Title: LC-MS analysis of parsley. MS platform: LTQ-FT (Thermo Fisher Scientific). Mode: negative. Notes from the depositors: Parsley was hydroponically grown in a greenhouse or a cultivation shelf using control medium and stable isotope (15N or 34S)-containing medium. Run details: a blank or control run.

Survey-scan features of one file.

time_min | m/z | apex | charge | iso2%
3.56 | 613.912 | 1.2e3 | - | -
3.56 | 1105.022 | 8.3e2 | - | -
3.74 | 613.922 | 1.2e3 | - | -
3.83 | 526.195 | 8.6e2 | - | -
3.88 | 480.448 | 1.0e3 | - | -
3.88 | 552.514 | 9.4e2 | - | -
3.92 | 581.593 | 1.7e3 | - | -
3.92 | 526.205 | 1.5e3 | - | -
3.92 | 650.013 | 1.5e3 | - | -
3.92 | 613.901 | 1.1e3 | - | -
3.92 | 736.678 | 1.1e3 | - | -
3.92 | 690.637 | 9.3e2 | - | -
4.13 | 736.688 | 1.2e3 | - | -
4.18 | 480.464 | 1.1e3 | - | -
4.22 | 581.623 | 1.4e3 | - | -
4.22 | 650.048 | 1.3e3 | - | -
4.22 | 581.631 | 1.1e3 | - | -
4.22 | 526.238 | 9.7e2 | - | -
4.22 | 480.472 | 9.6e2 | - | -
4.22 | 613.935 | 8.7e2 | - | -
4.26 | 1381.287 | 8.0e2 | - | -
4.38 | 480.459 | 1.3e3 | - | -
4.47 | 690.638 | 9.6e2 | - | -
4.52 | 613.901 | 1.2e3 | - | -
4.64 | 581.604 | 1.8e3 | - | -
4.64 | 526.218 | 1.7e3 | - | -
4.64 | 613.915 | 1.3e3 | - | -
4.64 | 736.698 | 1.2e3 | - | -
4.64 | 552.529 | 8.9e2 | - | -
4.64 | 581.619 | 8.5e2 | - | -
4.69 | 1381.274 | 9.1e2 | - | -
4.77 | 526.197 | 9.5e2 | - | -
4.82 | 581.570 | 1.5e3 | - | -
4.82 | 649.993 | 1.3e3 | - | -
4.82 | 480.430 | 9.7e2 | - | -
4.82 | 690.609 | 9.4e2 | - | -
4.82 | 526.181 | 8.0e2 | - | -
4.86 | 581.590 | 1.9e3 | - | -
4.86 | 552.510 | 9.8e2 | - | -
4.86 | 442.012 | 8.5e2 | - | -
4.90 | 581.578 | 9.6e2 | - | -
4.90 | 1105.004 | 8.0e2 | - | -
4.94 | 526.202 | 1.8e3 | - | -
4.94 | 650.014 | 1.6e3 | - | -
4.94 | 736.680 | 1.1e3 | - | -
4.99 | 526.218 | 8.6e2 | - | -
5.03 | 581.616 | 1.7e3 | - | -
5.03 | 650.041 | 1.6e3 | - | -
5.03 | 480.468 | 1.3e3 | - | -
5.03 | 613.925 | 1.3e3 | - | -
5.03 | 552.536 | 1.0e3 | - | -
5.03 | 1105.047 | 8.3e2 | - | -
5.03 | 850.045 | 8.2e2 | - | -
5.21 | 480.453 | 1.1e3 | - | -
5.27 | 736.685 | 1.1e3 | - | -
5.27 | 690.644 | 9.6e2 | - | -
5.27 | 1381.243 | 9.2e2 | - | -
5.27 | 552.517 | 8.9e2 | - | -
5.32 | 526.224 | 1.7e3 | - | -
5.32 | 190.928 | 8.6e2 | - | -
5.37 | 581.595 | 1.6e3 | - | -
5.37 | 526.207 | 1.4e3 | - | -
5.37 | 613.905 | 1.2e3 | - | -
5.46 | 552.506 | 8.3e2 | - | -
5.49 | 650.002 | 1.5e3 | - | -
5.49 | 480.437 | 1.1e3 | - | -
5.49 | 736.665 | 1.1e3 | - | -
5.55 | 581.577 | 1.7e3 | - | -
5.55 | 526.191 | 1.7e3 | - | -
5.55 | 613.886 | 1.2e3 | - | -
5.63 | 480.457 | 1.4e3 | - | -
5.63 | 442.021 | 8.8e2 | - | -
5.74 | 526.214 | 1.8e3 | - | -
5.74 | 480.461 | 1.3e3 | - | -
5.74 | 552.526 | 1.0e3 | - | -
5.74 | 442.024 | 8.7e2 | - | -
5.82 | 526.230 | 1.3e3 | - | -
5.82 | 480.467 | 1.1e3 | - | -
5.86 | 581.617 | 1.5e3 | - | -
5.86 | 650.041 | 1.4e3 | - | -
5.86 | 613.928 | 1.1e3 | - | -
5.86 | 552.537 | 8.8e2 | - | -
5.91 | 736.712 | 9.7e2 | - | -
5.95 | 581.595 | 1.3e3 | - | -
5.95 | 690.641 | 8.1e2 | - | -
6.07 | 581.605 | 1.9e3 | - | -
6.07 | 526.223 | 1.8e3 | - | -
6.07 | 650.027 | 1.6e3 | - | -
6.07 | 613.916 | 1.4e3 | - | -
6.07 | 690.661 | 1.2e3 | - | -
6.07 | 736.696 | 1.1e3 | - | -
6.07 | 1105.031 | 8.1e2 | - | -
6.21 | 581.622 | 1.1e3 | - | -
6.21 | 526.230 | 1.0e3 | - | -
6.25 | 650.049 | 9.4e2 | - | -
6.25 | 581.630 | 8.9e2 | - | -
6.25 | 526.238 | 8.8e2 | - | -
6.42 | 581.578 | 1.9e3 | - | -
6.42 | 526.191 | 1.8e3 | - | -
6.42 | 480.436 | 1.3e3 | - | -
6.42 | 690.627 | 1.1e3 | - | -
6.42 | 736.663 | 1.0e3 | - | -
6.50 | 526.205 | 1.6e3 | - | -
6.50 | 480.450 | 1.1e3 | - | -
6.57 | 736.703 | 1.0e3 | - | -
6.70 | 581.613 | 1.7e3 | - | -
6.70 | 526.224 | 1.6e3 | - | -
6.70 | 650.036 | 1.5e3 | - | -
6.70 | 613.924 | 1.1e3 | - | -
6.75 | 1381.320 | 9.3e2 | - | -
6.75 | 480.482 | 9.2e2 | - | -
6.79 | 581.628 | 1.9e3 | - | -
6.79 | 526.240 | 1.6e3 | - | -
6.79 | 442.043 | 8.8e2 | - | -
6.84 | 581.635 | 1.4e3 | - | -
6.84 | 690.671 | 1.1e3 | - | -
6.84 | 736.714 | 1.1e3 | - | -
6.87 | 581.620 | 1.5e3 | - | -
6.87 | 650.044 | 1.3e3 | - | -
6.87 | 552.538 | 8.4e2 | - | -
6.97 | 581.642 | 1.5e3 | - | -
6.97 | 526.248 | 1.3e3 | - | -
6.97 | 650.064 | 1.3e3 | - | -
6.97 | 613.954 | 1.1e3 | - | -
6.97 | 480.488 | 9.8e2 | - | -
7.02 | 650.004 | 1.3e3 | - | -
7.02 | 526.197 | 1.3e3 | - | -
7.02 | 613.893 | 9.6e2 | - | -
7.07 | 581.600 | 1.8e3 | - | -
7.16 | 581.588 | 1.3e3 | - | -
7.16 | 1381.264 | 9.3e2 | - | -
7.24 | 526.220 | 1.4e3 | - | -
7.24 | 480.464 | 9.8e2 | - | -
7.29 | 480.458 | 1.1e3 | - | -
7.42 | 526.224 | 1.2e3 | - | -
7.47 | 581.621 | 1.5e3 | - | -
7.47 | 650.047 | 1.4e3 | - | -
7.47 | 613.934 | 1.2e3 | - | -
7.51 | 526.185 | 1.2e3 | - | -
7.51 | 526.173 | 8.9e2 | - | -
7.61 | 650.004 | 1.4e3 | - | -
7.61 | 736.649 | 9.6e2 | - | -
7.61 | 480.442 | 8.8e2 | - | -
7.65 | 581.588 | 1.5e3 | - | -
7.65 | 850.016 | 8.4e2 | - | -
7.70 | 650.021 | 1.6e3 | - | -
7.70 | 690.643 | 1.0e3 | - | -
7.74 | 581.570 | 1.6e3 | - | -
7.74 | 581.556 | 8.6e2 | - | -
7.74 | 552.492 | 8.4e2 | - | -
7.78 | 649.989 | 1.5e3 | - | -
7.84 | 581.576 | 1.6e3 | - | -
7.84 | 526.190 | 1.5e3 | - | -
7.84 | 613.887 | 1.2e3 | - | -
7.84 | 736.659 | 1.0e3 | - | -
7.89 | 526.201 | 1.5e3 | - | -
7.89 | 480.442 | 1.1e3 | - | -
7.89 | 613.899 | 1.1e3 | - | -
7.89 | 552.510 | 9.0e2 | - | -
7.89 | 442.008 | 8.8e2 | - | -
8.07 | 526.215 | 1.7e3 | - | -
8.07 | 613.917 | 1.3e3 | - | -
8.07 | 736.699 | 1.0e3 | - | -
8.07 | 552.528 | 8.9e2 | - | -
8.15 | 526.209 | 1.7e3 | - | -
8.15 | 613.908 | 1.3e3 | - | -
8.15 | 480.453 | 1.3e3 | - | -
8.24 | 581.614 | 1.8e3 | - | -
8.24 | 650.041 | 1.3e3 | - | -
8.24 | 613.928 | 1.0e3 | - | -
8.24 | 480.468 | 9.0e2 | - | -
8.29 | 650.053 | 1.1e3 | - | -
8.29 | 581.628 | 1.1e3 | - | -
8.35 | 526.196 | 8.2e2 | - | -
8.38 | 650.020 | 1.6e3 | - | -
8.38 | 552.519 | 1.1e3 | - | -
8.47 | 526.203 | 1.4e3 | - | -
8.47 | 650.010 | 1.4e3 | - | -
8.47 | 736.679 | 1.1e3 | - | -
8.47 | 480.446 | 1.1e3 | - | -
8.52 | 526.232 | 9.9e2 | - | -
8.56 | 480.466 | 8.7e2 | - | -
8.65 | 581.604 | 1.8e3 | - | -
8.65 | 613.916 | 1.2e3 | - | -
8.65 | 480.458 | 1.1e3 | - | -
8.65 | 690.655 | 1.0e3 | - | -
8.69 | 736.688 | 1.2e3 | - | -
8.73 | 581.613 | 1.7e3 | - | -
8.73 | 736.705 | 1.1e3 | - | -
8.87 | 613.900 | 1.2e3 | - | -
8.87 | 736.673 | 1.0e3 | - | -
8.91 | 526.195 | 1.3e3 | - | -
8.91 | 581.582 | 1.3e3 | - | -
8.91 | 480.439 | 1.1e3 | - | -
8.96 | 649.996 | 1.2e3 | - | -
8.96 | 480.428 | 9.4e2 | - | -
9.00 | 649.981 | 1.7e3 | - | -
9.00 | 613.871 | 1.3e3 | - | -
9.00 | 526.175 | 1.2e3 | - | -
9.00 | 690.603 | 1.1e3 | - | -
9.00 | 581.574 | 9.4e2 | - | -
9.05 | 736.642 | 1.2e3 | - | -
9.12 | 650.013 | 1.4e3 | - | -
9.12 | 526.228 | 1.1e3 | - | -
9.12 | 480.460 | 1.0e3 | - | -
9.21 | 526.205 | 1.5e3 | - | -
9.21 | 613.903 | 1.2e3 | - | -
9.21 | 736.679 | 9.9e2 | - | -
9.21 | 552.514 | 8.6e2 | - | -
9.39 | 581.579 | 1.3e3 | - | -
9.39 | 526.191 | 1.3e3 | - | -
9.39 | 650.000 | 1.2e3 | - | -
9.39 | 480.435 | 9.8e2 | - | -
9.43 | 526.225 | 8.6e2 | - | -
9.52 | 480.449 | 1.3e3 | - | -
9.52 | 690.639 | 1.1e3 | - | -
9.56 | 581.608 | 1.9e3 | - | -
9.56 | 526.217 | 1.7e3 | - | -
9.56 | 650.030 | 1.6e3 | - | -
9.56 | 442.024 | 8.6e2 | - | -
9.60 | 480.460 | 1.3e3 | - | -
9.60 | 613.917 | 1.3e3 | - | -
9.60 | 736.698 | 1.1e3 | - | -
9.60 | 690.653 | 1.1e3 | - | -
9.60 | 552.527 | 9.4e2 | - | -
9.69 | 581.585 | 9.7e2 | - | -
9.69 | 650.002 | 8.2e2 | - | -
9.77 | 442.020 | 8.5e2 | - | -
9.81 | 526.231 | 1.6e3 | - | -
9.81 | 650.044 | 1.6e3 | - | -
9.81 | 480.473 | 1.3e3 | - | -
9.91 | 480.453 | 1.2e3 | - | -
9.91 | 1105.021 | 8.4e2 | - | -
9.95 | 581.603 | 1.9e3 | - | -
9.95 | 650.025 | 1.7e3 | - | -
10.04 | 480.477 | 1.3e3 | - | -
10.04 | 442.040 | 8.2e2 | - | -
10.08 | 581.637 | 1.6e3 | - | -
10.08 | 526.244 | 1.4e3 | - | -
10.08 | 552.556 | 8.2e2 | - | -
10.12 | 650.049 | 1.7e3 | - | -
10.12 | 736.717 | 1.0e3 | - | -
10.21 | 581.613 | 1.8e3 | - | -
10.21 | 526.225 | 1.6e3 | - | -
10.21 | 650.036 | 1.6e3 | - | -
10.21 | 480.470 | 1.3e3 | - | -
10.21 | 613.924 | 1.3e3 | - | -
10.33 | 526.240 | 1.5e3 | - | -
10.38 | 650.064 | 1.4e3 | - | -
10.38 | 581.651 | 1.1e3 | - | -
10.38 | 480.486 | 1.1e3 | - | -
10.38 | 526.255 | 1.0e3 | - | -
10.38 | 650.080 | 9.4e2 | - | -
10.51 | 575.863 | 2.8e3 | - | -
10.51 | 594.863 | 2.3e3 | - | -
10.51 | 526.226 | 2.3e3 | - | -
10.51 | 650.868 | 2.1e3 | - | -
10.51 | 690.670 | 1.7e3 | - | -
10.51 | 552.538 | 1.5e3 | - | -
10.51 | 235.927 | 1.4e3 | - | -
10.51 | 718.855 | 1.4e3 | - | -
10.51 | 469.914 | 1.2e3 | - | -
10.51 | 458.889 | 1.2e3 | - | -
10.51 | 390.901 | 1.2e3 | - | -
10.51 | 322.905 | 1.1e3 | - | -
10.51 | 504.895 | 9.8e2 | - | -
10.51 | 409.290 | 8.8e2 | - | -
10.51 | 306.920 | 8.5e2 | - | -
10.51 | 310.931 | 8.3e2 | - | -
10.51 | 190.928 | 8.3e2 | - | -
10.56 | 643.851 | 3.2e3 | - | -
10.56 | 326.903 | 2.9e3 | - | -
10.56 | 662.850 | 2.8e3 | - | -
10.56 | 808.833 | 2.7e3 | - | -
10.56 | 480.464 | 2.4e3 | - | -
10.56 | 594.855 | 2.4e3 | - | -
10.56 | 711.839 | 2.2e3 | - | -
10.56 | 1064.810 | 2.2e3 | - | -
10.56 | 439.889 | 2.1e3 | - | -
10.56 | 736.705 | 2.0e3 | - | -
10.56 | 605.888 | 2.0e3 | - | -
10.56 | 526.867 | 2.0e3 | - | -
10.56 | 582.881 | 1.9e3 | - | -
10.56 | 458.880 | 1.9e3 | - | -
10.56 | 519.216 | 1.9e3 | - | -
10.56 | 516.976 | 1.9e3 | - | -
10.56 | 390.892 | 1.9e3 | - | -
10.56 | 537.901 | 1.9e3 | - | -
10.56 | 870.802 | 1.8e3 | - | -
10.56 | 562.077 | 1.7e3 | - | -
10.56 | 581.623 | 1.7e3 | - | -
10.56 | 578.870 | 1.7e3 | - | -
10.56 | 371.901 | 1.6e3 | - | -
10.56 | 526.877 | 1.5e3 | - | -
10.56 | 442.027 | 1.5e3 | - | -
10.56 | 650.048 | 1.5e3 | - | -
10.56 | 514.893 | 1.5e3 | - | -
10.56 | 1105.042 | 1.4e3 | - | -
10.56 | 850.041 | 1.4e3 | - | -
10.56 | 779.825 | 1.4e3 | - | -
10.56 | 436.907 | 1.3e3 | - | -
10.56 | 322.914 | 1.3e3 | - | -
10.56 | 401.926 | 1.2e3 | - | -
10.56 | 300.932 | 1.2e3 | - | -
10.56 | 518.841 | 1.2e3 | - | -
10.56 | 409.285 | 1.2e3 | - | -
10.56 | 480.494 | 1.2e3 | - | -
10.56 | 446.906 | 1.1e3 | - | -
10.56 | 356.475 | 1.1e3 | - | -
10.56 | 502.302 | 1.1e3 | - | -
10.56 | 518.467 | 1.0e3 | 2 | -
10.56 | 368.920 | 1.0e3 | - | -
10.56 | 190.929 | 1.0e3 | - | -
10.56 | 378.918 | 1.0e3 | - | -
10.56 | 847.079 | 1.0e3 | - | -
10.56 | 333.938 | 1.0e3 | - | -
10.56 | 442.033 | 9.9e2 | - | -
10.56 | 483.726 | 9.8e2 | - | -
10.56 | 374.907 | 9.7e2 | - | -
10.56 | 258.916 | 9.7e2 | - | -
10.56 | 479.853 | 9.4e2 | - | -
10.56 | 483.076 | 8.7e2 | - | -
10.56 | 683.844 | 8.7e2 | - | -
10.56 | 254.917 | 8.3e2 | - | -
10.56 | 396.891 | 8.2e2 | - | -
10.56 | 543.875 | 8.0e2 | - | -
10.62 | 332.922 | 2.8e3 | - | -
10.62 | 581.634 | 2.2e3 | - | -
10.62 | 526.233 | 2.1e3 | - | -
10.62 | 650.057 | 2.1e3 | - | -
10.62 | 613.946 | 1.6e3 | - | -
10.62 | 480.475 | 1.5e3 | - | -
10.62 | 690.685 | 1.5e3 | - | -
10.62 | 264.935 | 1.5e3 | - | -
10.62 | 736.730 | 1.4e3 | - | -
10.62 | 552.548 | 1.3e3 | - | -
10.62 | 442.038 | 1.2e3 | - | -
10.62 | 356.486 | 1.1e3 | - | -
10.62 | 850.065 | 1.1e3 | - | -
10.62 | 409.295 | 9.6e2 | - | -
10.62 | 334.879 | 9.3e2 | - | -
10.62 | 381.069 | 9.1e2 | - | -
10.62 | 1354.021 | 8.1e2 | - | -
10.67 | 235.926 | 9.2e2 | - | -
10.73 | 480.480 | 1.1e3 | - | -
10.93 | 526.202 | 1.4e3 | - | -
10.93 | 650.012 | 1.2e3 | - | -
10.93 | 613.903 | 1.1e3 | - | -
10.97 | 736.689 | 9.0e2 | - | -
10.97 | 690.648 | 8.4e2 | - | -
11.01 | 581.632 | 1.7e3 | - | -
11.01 | 526.240 | 1.3e3 | - | -
11.01 | 480.480 | 1.1e3 | - | -
11.01 | 613.945 | 1.0e3 | - | -
11.05 | 526.231 | 1.8e3 | - | -
11.05 | 650.055 | 1.5e3 | - | -
11.09 | 581.623 | 1.8e3 | - | -
11.09 | 613.934 | 1.3e3 | - | -
11.14 | 581.611 | 1.6e3 | - | -
11.14 | 526.220 | 1.4e3 | - | -
11.14 | 480.463 | 1.1e3 | - | -
11.14 | 690.663 | 9.9e2 | - | -
11.14 | 1105.043 | 8.3e2 | - | -
11.18 | 650.039 | 1.6e3 | - | -
11.18 | 480.473 | 1.3e3 | - | -
11.18 | 552.543 | 1.0e3 | - | -
11.18 | 442.033 | 9.2e2 | - | -
11.27 | 581.602 | 1.7e3 | - | -
11.30 | 581.593 | 1.6e3 | - | -
11.30 | 650.013 | 1.5e3 | - | -
11.30 | 526.205 | 1.4e3 | - | -
11.30 | 690.637 | 1.1e3 | - | -
11.30 | 613.902 | 1.1e3 | - | -
11.30 | 480.449 | 1.0e3 | - | -
11.30 | 736.678 | 1.0e3 | - | -
11.30 | 552.514 | 9.9e2 | - | -
11.39 | 650.048 | 1.2e3 | - | -
11.44 | 526.228 | 1.6e3 | - | -
11.52 | 650.024 | 1.5e3 | - | -
11.52 | 613.913 | 1.3e3 | - | -
11.52 | 552.524 | 9.1e2 | - | -
11.52 | 1381.278 | 8.4e2 | - | -
11.61 | 526.192 | 1.3e3 | - | -
11.61 | 649.998 | 1.3e3 | - | -
11.61 | 613.889 | 9.9e2 | - | -
11.61 | 552.503 | 8.4e2 | - | -
11.70 | 581.626 | 1.6e3 | - | -
11.74 | 581.613 | 1.8e3 | - | -
11.74 | 552.530 | 8.9e2 | - | -
11.78 | 736.677 | 9.7e2 | - | -
11.83 | 650.014 | 1.5e3 | - | -
11.83 | 480.450 | 1.2e3 | - | -
11.83 | 690.646 | 1.1e3 | - | -
11.83 | 850.020 | 8.6e2 | - | -
11.96 | 526.220 | 1.6e3 | - | -
12.00 | 480.462 | 9.2e2 | - | -
12.05 | 581.600 | 1.6e3 | - | -
12.05 | 526.210 | 1.3e3 | - | -
12.05 | 480.455 | 9.7e2 | - | -
12.10 | 526.187 | 1.1e3 | - | -
